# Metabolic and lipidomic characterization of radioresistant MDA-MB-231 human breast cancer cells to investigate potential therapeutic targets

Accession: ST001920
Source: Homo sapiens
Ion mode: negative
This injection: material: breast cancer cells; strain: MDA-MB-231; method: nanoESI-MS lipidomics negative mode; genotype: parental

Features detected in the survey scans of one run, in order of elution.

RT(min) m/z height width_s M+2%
1.78 718.6 2.6e3 4 -
1.78 642.7 2.4e3 2 -
1.78 575.1 2.3e3 2 -
1.78 806.6 6.3e3 2 -
1.78 615.7 6.3e3 2 -
1.78 578.3 6.0e3 2 -
1.78 613.1 5.8e3 2 -
1.78 831.7 5.3e3 1 -
1.78 810.3 4.9e3 1 -
1.78 617.0 4.6e3 2 -
1.78 567.4 4.0e3 1 -
1.78 836.4 3.9e3 3 -
1.78 642.1 3.3e3 8 -
1.78 1036.3 3.2e3 1 -
1.78 1087.2 3.2e3 1 -
1.78 1037.6 3.2e3 1 -
1.78 624.0 2.9e3 13 -
1.78 1036.1 2.8e3 1 -
1.78 1060.7 2.7e3 2 -
1.78 595.9 5.4e3 5 -
1.78 805.6 4.1e3 1 -
1.78 790.5 3.9e3 3 -
1.78 886.6 3.9e3 7 -
1.78 863.6 3.9e3 2 -
1.78 614.4 3.6e3 2 -
1.78 648.2 3.1e3 7 -
1.79 783.8 6.2e3 2 -
1.79 534.5 5.8e3 1 -
1.79 1067.5 4.6e3 2 -
1.79 576.2 4.0e3 8 -
1.79 593.4 3.7e3 2 -
1.79 600.1 3.6e3 8 -
1.79 512.2 3.0e3 2 -
1.79 641.1 3.0e3 2 -
1.79 576.7 2.6e3 1 -
1.79 637.0 2.5e3 4 -
1.79 550.6 2.5e3 1 -
1.79 649.1 2.5e3 2 -
1.79 555.4 2.5e3 2 -
1.79 596.2 6.3e3 6 -
1.79 606.5 5.4e3 2 -
1.79 590.2 5.0e3 2 -
1.79 833.5 3.7e3 1 -
1.79 804.4 3.7e3 2 -
1.79 601.2 3.6e3 2 -
1.79 634.6 3.2e3 1 -
1.79 816.6 2.8e3 3 -
1.79 837.6 2.3e3 4 -
1.79 1012.5 2.3e3 2 -
1.79 792.4 2.3e3 13 -
1.79 818.4 4.7e3 3 -
1.79 758.7 4.7e3 3 -
1.79 590.5 3.8e3 2 -
1.79 624.5 2.9e3 1 -
1.79 540.4 2.7e3 1 -
1.79 1063.7 2.7e3 1 -
1.79 650.2 2.5e3 5 -
1.79 629.6 2.5e3 1 -
1.79 1061.5 2.3e3 10 -
1.79 863.7 5.6e3 2 -
1.79 809.8 5.5e3 2 -
1.79 579.1 4.2e3 4 -
1.79 748.5 3.6e3 2 -
1.79 642.3 3.2e3 5 -
1.79 622.3 2.8e3 2 -
1.79 623.1 2.8e3 2 -
1.79 599.1 2.8e3 4 -
1.79 1036.6 2.6e3 6 -
1.79 1085.5 2.6e3 2 -
1.79 1088.3 2.4e3 2 -
1.79 772.3 2.4e3 2 -
1.80 887.6 4.4e3 2 -
1.80 836.3 3.9e3 9 -
1.80 836.0 2.6e3 1 -
1.81 539.2 6.3e3 3 -
1.81 538.3 5.7e3 5 -
1.81 557.2 5.4e3 2 -
1.81 550.3 4.3e3 3 -
1.81 626.2 3.5e3 6 -
1.81 507.0 3.1e3 5 -
1.81 672.4 2.3e3 1 -
1.81 508.8 6.0e3 1 -
1.81 511.1 5.3e3 7 -
1.81 558.2 4.7e3 3 -
1.81 532.8 4.3e3 2 -
1.81 581.3 4.0e3 5 -
1.81 577.7 3.8e3 1 -
1.81 593.1 3.8e3 6 -
1.81 590.7 2.9e3 1 -
1.81 649.3 2.4e3 2 -
1.81 648.0 2.4e3 1 -
1.81 549.1 3.7e3 6 -
1.81 732.1 2.9e3 6 -
1.81 549.6 2.9e3 6 -
1.81 666.2 2.5e3 4 -
1.82 567.6 4.0e3 5 -
1.82 569.5 2.7e3 2 -
1.82 554.4 2.5e3 4 -
1.82 889.5 2.5e3 3 -
1.82 588.9 5.8e3 7 -
1.82 634.0 3.4e3 6 -
1.82 510.5 2.8e3 4 -
1.82 722.5 2.7e3 2 -
1.82 789.3 5.9e3 2 -
1.82 560.1 5.8e3 4 -
1.82 550.0 4.5e3 5 -
1.82 534.3 4.5e3 2 -
1.82 831.7 4.2e3 2 -
1.82 533.0 4.0e3 3 -
1.82 639.9 4.0e3 10 -
1.82 591.2 3.8e3 8 -
1.82 599.6 3.3e3 3 -
1.82 634.7 3.1e3 12 -
1.82 819.6 2.8e3 4 -
1.82 639.1 2.7e3 4 -
1.82 818.1 2.5e3 2 -
1.82 511.1 6.1e3 4 -
1.82 559.6 4.8e3 2 -
1.82 591.2 3.6e3 12 -
1.82 757.3 3.4e3 1 -
1.82 484.1 2.5e3 2 -
1.82 1084.4 2.4e3 2 -
1.82 814.4 2.4e3 3 -
1.83 592.2 5.4e3 4 -
1.83 615.1 4.4e3 9 -
1.83 634.4 3.3e3 4 -
1.83 656.1 3.0e3 2 -
1.83 1064.1 3.0e3 3 -
1.83 762.5 3.0e3 3 -
1.83 507.3 2.6e3 2 -
1.83 615.4 5.6e3 3 -
1.83 1062.5 2.8e3 2 -
1.83 618.0 3.8e3 6 -
1.83 1039.3 4.2e3 3 -
1.83 783.4 3.0e3 4 -
1.83 804.5 2.7e3 7 -
1.83 589.5 2.5e3 1 -
1.83 883.6 2.4e3 2 -
1.83 1091.0 2.4e3 2 -
1.84 539.0 5.0e3 3 -
1.84 512.2 2.6e3 7 -
1.84 583.7 6.6e3 4 -
1.84 885.6 6.6e3 3 -
1.84 809.7 5.2e3 4 -
1.84 508.5 5.1e3 2 -
1.84 1065.8 4.9e3 5 -
1.84 551.1 3.8e3 7 -
1.84 1038.7 3.7e3 2 -
1.84 551.3 3.2e3 2 -
1.84 1060.7 3.0e3 3 -
1.84 620.0 2.6e3 8 -
1.84 1090.6 2.5e3 2 -
1.84 617.0 4.7e3 8 -
1.84 557.9 4.5e3 2 -
1.84 810.4 4.4e3 1 -
1.84 1065.4 4.1e3 2 -
1.84 631.6 3.9e3 5 -
1.84 1063.0 3.6e3 5 -
1.84 748.6 3.3e3 3 -
1.84 556.3 3.2e3 5 -
1.84 1036.9 2.8e3 10 -
1.84 595.4 6.2e3 2 -
1.84 887.6 5.2e3 5 -
1.84 835.6 4.9e3 4 -
1.84 832.9 4.9e3 4 -
1.84 805.5 4.8e3 4 -
1.84 1068.6 4.6e3 3 -
1.84 1037.2 4.1e3 4 -
1.84 576.2 3.8e3 6 -
1.84 1085.2 3.4e3 6 -
1.84 1041.2 3.2e3 7 -
1.84 1088.5 2.8e3 6 -
1.84 1070.8 2.7e3 3 -
1.84 1035.7 2.5e3 5 -
1.84 624.3 2.5e3 5 -
1.84 628.2 2.5e3 11 -
1.84 1083.3 2.3e3 1 -
1.84 632.8 4.9e3 6 -
1.84 630.4 3.9e3 8 -
1.84 1089.4 3.3e3 4 -
1.84 620.3 2.8e3 3 -
1.84 657.2 2.8e3 3 -
1.84 774.5 2.7e3 4 -
1.84 844.4 2.6e3 6 -
1.84 781.6 2.5e3 5 -
1.84 666.1 2.4e3 4 -
1.84 605.0 2.4e3 11 -
1.85 1065.6 4.7e3 3 -
1.85 630.2 4.3e3 7 -
1.85 1040.5 3.7e3 6 -
1.85 747.6 3.4e3 3 -
1.85 624.0 3.3e3 8 -
1.85 1070.6 2.9e3 5 -
1.85 656.1 2.8e3 7 -
1.85 635.9 2.7e3 8 -
1.85 1110.5 2.5e3 3 -
1.85 1085.0 2.5e3 1 -
1.85 655.9 2.5e3 5 -
1.85 1053.8 2.3e3 4 -
1.85 556.6 5.5e3 8 -
